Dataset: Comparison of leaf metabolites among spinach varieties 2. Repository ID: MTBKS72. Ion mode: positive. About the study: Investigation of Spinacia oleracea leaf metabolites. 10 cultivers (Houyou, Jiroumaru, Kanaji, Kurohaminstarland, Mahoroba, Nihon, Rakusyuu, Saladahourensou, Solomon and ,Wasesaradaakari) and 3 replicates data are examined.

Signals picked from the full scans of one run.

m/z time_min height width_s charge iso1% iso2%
380.301 12.13 1.8e4 10 - - -
460.703 12.13 1.7e4 17 - - -
425.263 12.13 1.7e4 15 - - -
1232.789 12.13 1.6e4 11 - - -
394.899 12.13 1.4e4 15 - - -
173.128 12.13 1.3e4 10 - - -
215.842 12.13 1.3e4 39 - - -
539.606 12.13 1.3e4 23 - - -
173.129 12.13 1.2e4 8 - - -
691.071 12.17 3.5e4 13 - - -
921.415 12.17 2.4e4 13 - - -
539.597 12.17 2.2e4 27 - - -
394.903 12.17 2.1e4 16 - - -
359.737 12.17 2.0e4 28 - - -
502.599 12.17 1.8e4 13 - - -
269.802 12.17 1.7e4 46 - - -
425.267 12.17 1.6e4 32 - - -
179.869 12.17 1.4e4 32 - - -
359.730 12.17 1.3e4 68 - - -
368.577 12.17 1.2e4 9 - - -
552.840 12.20 2.6e4 19 - - -
368.558 12.20 1.3e4 21 - - -
269.799 12.20 1.2e4 90 - - -
215.842 12.20 1.2e4 34 - - -
614.259 12.23 3.2e4 13 - - -
691.038 12.23 3.0e4 21 - - -
789.737 12.23 1.5e4 21 - - -
502.560 12.23 1.2e4 9 - - -
376.162 12.26 1.8e4 5 - - -
327.692 12.26 1.3e4 31 - - -
381.036 12.28 1.3e4 19 - - -
1120.727 12.28 1.1e4 55 - - -
614.272 12.31 3.1e4 7 - - -
552.846 12.31 2.5e4 13 - - -
394.894 12.31 2.2e4 13 - - -
425.272 12.31 1.8e4 15 - - -
502.589 12.31 1.8e4 7 - - -
368.571 12.31 1.6e4 28 - - -
460.707 12.31 1.6e4 11 - - -
182.082 12.34 2.6e4 8 - - -
611.288 12.34 1.3e4 48 - - -
182.081 12.37 2.5e4 8 - - -
539.600 12.37 1.5e4 61 - - -
921.388 12.42 2.2e4 25 - - -
394.888 12.45 1.6e4 15 - - -
269.804 12.45 1.2e4 96 - - -
368.565 12.45 1.1e4 46 - - -
215.844 12.45 1.0e4 34 - - -
552.836 12.47 3.7e4 10 - - -
502.579 12.47 3.0e4 11 - - -
394.884 12.47 3.0e4 10 - - -
460.695 12.47 2.4e4 10 - - -
364.066 12.47 2.3e4 10 - - -
368.559 12.47 1.9e4 15 - - -
610.212 12.47 1.3e4 57 - - -
325.201 12.47 1.2e4 13 - - -
612.209 12.47 1.0e4 27 - - -
921.359 12.50 3.6e4 10 - - -
1105.620 12.50 3.0e4 10 - - -
173.129 12.50 2.0e4 12 - - -
327.692 12.50 1.4e4 32 - - -
223.508 12.50 1.1e4 24 - - -
690.997 12.50 1.0e4 26 - - -
502.569 12.53 3.8e4 8 - - -
460.689 12.53 3.7e4 10 - - -
425.254 12.53 3.6e4 13 - - -
368.553 12.53 2.9e4 8 - - -
134.052 12.53 2.7e4 8 - - -
173.129 12.53 2.3e4 10 - - -
359.734 12.53 1.8e4 68 - - -
394.870 12.53 1.8e4 10 - - -
539.580 12.53 1.7e4 55 - - -
1139.650 12.53 1.6e4 28 - - -
325.193 12.53 1.6e4 7 - - -
345.518 12.53 1.5e4 10 - - -
179.868 12.53 1.3e4 25 - - -
269.101 12.53 1.2e4 10 - - -
539.610 12.56 1.2e4 29 - - -
249.207 12.56 1.1e4 21 - - -
236.185 12.56 1.0e4 48 - - -
691.016 12.62 3.0e4 10 - - -
614.240 12.62 3.0e4 13 - - -
789.728 12.62 2.4e4 11 - - -
425.248 12.62 1.6e4 17 - - -
502.562 12.62 1.6e4 7 - - -
368.549 12.62 1.3e4 16 - - -
269.803 12.68 1.0e4 22 - - -
552.843 12.80 1.8e4 22 - - -
539.591 12.83 1.4e4 24 - - -
541.281 12.89 2.3e4 81 - - -
614.253 13.02 3.1e4 30 - - -
552.834 13.02 2.7e4 10 - - -
425.259 13.02 2.1e4 15 - - -
1382.016 13.02 2.1e4 21 - - -
368.559 13.02 1.8e4 15 - - -
266.233 13.02 1.3e4 15 - - -
614.233 13.08 2.5e4 19 - - -
552.812 13.08 2.1e4 23 - - -
394.865 13.08 1.0e4 28 - - -
425.245 13.11 1.5e4 30 - - -
394.870 13.11 1.4e4 26 - - -
502.557 13.11 1.3e4 21 - - -
691.024 13.18 3.4e4 36 - - -
614.243 13.18 3.2e4 17 - - -
552.822 13.18 2.8e4 19 - - -
1381.993 13.18 2.4e4 19 - - -
394.876 13.18 2.2e4 17 - - -
425.250 13.18 2.0e4 21 - - -
502.565 13.18 1.9e4 17 - - -
1097.696 13.18 1.2e4 17 - - -
215.841 13.18 1.2e4 60 - - -
345.518 13.18 1.0e4 43 - - -
502.572 13.21 2.1e4 26 - - -
394.880 13.21 2.0e4 23 - - -
359.737 13.21 1.8e4 151 - - -
425.256 13.21 1.6e4 28 - - -
215.843 13.21 1.5e4 87 - - -
269.801 13.21 1.4e4 131 - - -
199.192 13.21 1.4e4 7 - - -
179.869 13.21 1.1e4 92 - - -
789.739 13.23 2.8e4 19 - - -
460.687 13.23 1.9e4 17 - - -
249.207 13.23 1.1e4 41 - - -
269.806 13.23 1.0e4 15 - - -
385.171 13.33 2.4e4 8 - - -
1382.011 13.33 1.7e4 19 - - -
1146.752 13.33 1.2e4 28 - - -
691.053 13.42 2.4e4 13 - - -
614.271 13.42 2.1e4 12 - - -
394.894 13.42 1.5e4 6 - - -
789.766 13.46 2.4e4 23 - - -
502.581 13.46 1.8e4 11 - - -
921.387 13.46 1.7e4 27 - - -
368.563 13.46 1.4e4 17 - - -
391.285 13.49 1.2e4 49 - - -
614.267 13.52 3.0e4 36 - - -
394.886 13.52 2.4e4 19 - - -
424.182 13.52 2.3e4 11 - - -
249.207 13.52 1.0e4 21 - - -
691.047 13.55 3.2e4 25 - - -
541.282 13.55 2.6e4 34 - - -
269.804 13.55 1.1e4 36 - - -
381.036 13.58 1.0e4 27 - - -
1382.038 13.65 1.8e4 21 - - -
1105.644 13.65 1.8e4 21 - - -
611.288 13.65 1.7e4 140 - - -
539.602 13.65 1.3e4 15 - - -
552.842 13.68 2.8e4 13 - - -
812.418 13.71 1.7e4 47 - - -
551.352 13.71 1.6e4 46 - - -
327.693 13.74 1.2e4 48 - - -
541.614 13.74 1.1e4 32 - - -
648.175 13.77 1.4e4 9 - - -
539.609 13.77 1.1e4 34 - - -
394.879 13.80 2.0e4 21 - - -
460.694 13.80 1.6e4 19 - - -
359.729 13.83 1.2e4 125 - - -
198.186 13.83 1.0e4 11 - - -
368.554 13.83 1.0e4 15 - - -
691.034 13.87 3.2e4 34 - - -
614.253 13.87 3.1e4 27 - - -
552.828 13.87 2.4e4 23 - - -
789.746 13.87 2.4e4 19 - - -
1382.015 13.87 1.8e4 13 - - -
1105.630 13.87 1.7e4 12 - - -
460.698 13.87 1.2e4 17 - - -
921.368 13.93 1.8e4 27 - - -
425.258 13.93 1.6e4 14 - - -
614.262 13.96 2.8e4 17 - - -
394.888 13.99 2.2e4 14 - - -
460.703 13.99 1.9e4 40 - - -
269.805 14.03 1.3e4 15 - - -
614.211 14.06 2.3e4 11 - - -
552.792 14.06 1.7e4 8 - - -
614.240 14.15 2.8e4 11 - - -
552.819 14.15 2.7e4 25 - - -
541.282 14.15 2.2e4 27 - - -
368.548 14.15 1.7e4 21 - - -
691.008 14.18 2.6e4 19 - - -
789.726 14.18 2.2e4 27 - - -
502.556 14.18 1.4e4 11 - - -
502.549 14.22 1.4e4 23 - - -
690.998 14.25 2.6e4 9 - - -
614.223 14.25 2.4e4 25 - - -
552.803 14.25 1.9e4 19 - - -
394.860 14.25 1.6e4 6 - - -
368.539 14.25 1.1e4 29 - - -
614.245 14.34 2.6e4 8 - - -
921.353 14.34 1.9e4 19 - - -
1105.613 14.34 1.8e4 8 - - -
1120.726 14.34 1.0e4 55 - - -
789.735 14.37 2.4e4 27 - - -
541.281 14.41 2.3e4 19 - - -
789.751 14.44 2.2e4 8 - - -
394.887 14.44 1.4e4 17 - - -
690.995 14.57 2.3e4 11 - - -
614.222 14.57 2.1e4 13 - - -
552.801 14.57 1.8e4 9 - - -
1105.574 14.57 1.7e4 15 - - -
394.862 14.57 1.4e4 13 - - -
